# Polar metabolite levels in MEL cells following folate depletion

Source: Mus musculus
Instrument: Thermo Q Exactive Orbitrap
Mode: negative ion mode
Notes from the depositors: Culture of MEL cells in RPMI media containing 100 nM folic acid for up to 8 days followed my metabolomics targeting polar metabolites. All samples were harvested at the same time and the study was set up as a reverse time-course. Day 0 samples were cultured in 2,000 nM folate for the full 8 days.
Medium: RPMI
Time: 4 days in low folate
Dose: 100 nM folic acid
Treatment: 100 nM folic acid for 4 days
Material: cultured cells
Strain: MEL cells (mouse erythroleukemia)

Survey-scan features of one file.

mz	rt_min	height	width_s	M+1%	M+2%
74.968	19.81	6.4e5	30	-	-
458.758	19.81	5.6e5	22	-	-
116.960	19.83	4.6e7	36	1	8
160.950	19.83	1.9e7	33	2	1
154.916	19.83	1.6e7	29	1	15
198.906	19.83	1.2e7	29	-	-
216.916	19.83	1.3e6	29	-	-
496.713	19.83	1.3e6	20	6	40
72.970	19.86	8.0e6	14	-	-
200.904	19.86	1.8e6	29	-	-
438.773	19.86	9.2e5	23	-	-
514.685	19.86	6.8e5	22	-	-
398.819	19.86	6.6e5	23	8	38
338.817	19.88	1.8e6	23	5	11
95.986	19.91	9.7e5	19	-	-
172.926	19.91	7.1e5	29	-	-
260.906	19.93	1.6e6	29	4	17
298.862	19.93	1.6e6	25	-	-
512.687	19.93	1.4e6	22	-	-
162.948	19.93	1.4e6	32	3	3
254.872	19.93	6.2e5	23	-	-
612.646	19.93	5.6e5	19	14	61
236.862	19.95	3.0e7	26	2	21
292.828	19.95	6.8e6	23	-	-
336.819	19.95	6.8e6	23	-	-
374.775	19.95	4.1e6	23	4	34
436.775	19.95	2.5e6	23	5	-
294.827	19.95	2.0e6	23	3	10
430.741	19.95	1.6e6	23	4	46
474.731	19.95	1.2e6	20	7	-
72.970	19.98	8.3e6	29	-	-
72.970	20.12	6.6e6	15	-	-
94.993	20.15	6.3e5	25	-	-
94.981	20.25	2.8e6	26	-	-
100.986	20.30	1.5e6	43	-	-
175.025	20.32	2.5e6	6	6	-
94.981	20.42	2.7e6	14	-	-
94.993	20.45	9.1e5	24	-	-
